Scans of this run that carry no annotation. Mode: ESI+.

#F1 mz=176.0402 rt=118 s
Major [over 33%]:
108.002, 176.040
Moderate [8 to 33%]:
80.985, 109.009, 126.987, 133.014, 134.022, 146.025, 148.040, 174.061
Minor [up to 8%]:
88.992, 91.007, 95.999, 103.011, 118.025, 120.040, 130.026, 147.031

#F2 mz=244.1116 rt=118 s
Major [over 33%]:
214.061, 229.086, 244.112
Moderate [8 to 33%]:
186.062, 215.064, 230.089
Minor [up to 8%]:
187.068

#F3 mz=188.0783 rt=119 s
Major [over 33%]:
144.045, 188.078
Moderate [8 to 33%]:
95.004, 107.030, 145.051
Minor [up to 8%]:
94.020, 125.008, 130.027, 131.034, 146.061, 158.063, 160.079, 172.045, 173.052

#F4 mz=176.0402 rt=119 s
Major [over 33%]:
108.002, 133.015, 176.040
Moderate [8 to 33%]:
80.985, 109.008, 126.016, 126.987, 134.021, 146.025, 148.041, 174.061
Minor [up to 8%]:
80.001, 95.999, 103.011, 118.025, 120.041, 130.027, 147.031

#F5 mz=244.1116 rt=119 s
Major [over 33%]:
214.061, 229.086, 244.112
Moderate [8 to 33%]:
186.062, 215.065, 230.090
Minor [up to 8%]:
149.072, 187.067

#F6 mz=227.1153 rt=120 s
Major [over 33%]:
86.013, 114.015, 136.075, 164.074, 170.037, 215.069, 227.115
Moderate [8 to 33%]:
86.048, 114.050, 120.041, 126.015, 136.038, 143.046, 167.040, 180.072, 199.116, 200.044, 214.059

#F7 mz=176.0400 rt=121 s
Major [over 33%]:
108.002, 176.040
Moderate [8 to 33%]:
80.985, 109.007, 126.016, 133.015, 146.025, 148.040
Minor [up to 8%]:
80.000, 126.988, 134.021, 147.032, 174.060

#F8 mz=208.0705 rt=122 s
Major [over 33%]:
91.008, 119.009, 147.009
Moderate [8 to 33%]:
120.012, 134.024, 146.024, 148.012, 148.041, 150.059, 160.043, 164.075, 206.091
Minor [up to 8%]:
122.021, 136.038, 138.019, 162.058, 190.058, 206.054

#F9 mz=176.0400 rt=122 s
Major [over 33%]:
108.002, 176.040
Moderate [8 to 33%]:
126.016, 133.014, 146.025, 148.041
Minor [up to 8%]:
80.000, 80.985, 109.008, 126.987, 134.021, 147.032

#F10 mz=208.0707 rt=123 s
Major [over 33%]:
119.009, 147.009
Moderate [8 to 33%]:
91.008, 138.018, 146.024, 148.012, 148.040, 160.042, 164.074, 208.072
Minor [up to 8%]:
122.021, 134.022, 136.041, 150.056, 151.027, 162.059, 190.059, 206.092

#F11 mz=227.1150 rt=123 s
Major [over 33%]:
86.012, 114.013, 114.050, 136.076, 159.023, 164.074, 179.088, 180.073, 200.042, 215.070, 227.115
Moderate [8 to 33%]:
120.041, 154.087, 172.046, 186.060, 190.094, 199.116, 225.098

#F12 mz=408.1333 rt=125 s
Major [over 33%]:
195.060, 232.049, 241.055
Moderate [8 to 33%]:
196.064, 217.045, 320.093
Minor [up to 8%]:
138.029, 204.036, 406.178

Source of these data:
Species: Paenibacillus peoriae
Instrument: impact HD
Preparation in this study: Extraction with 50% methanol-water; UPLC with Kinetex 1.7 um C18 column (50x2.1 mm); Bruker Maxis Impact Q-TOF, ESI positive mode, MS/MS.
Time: day 7
Extract: 50% methanol in water
Material: ground coffee culture extract
Title: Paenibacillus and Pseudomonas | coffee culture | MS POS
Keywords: Coffee, Microbial culture
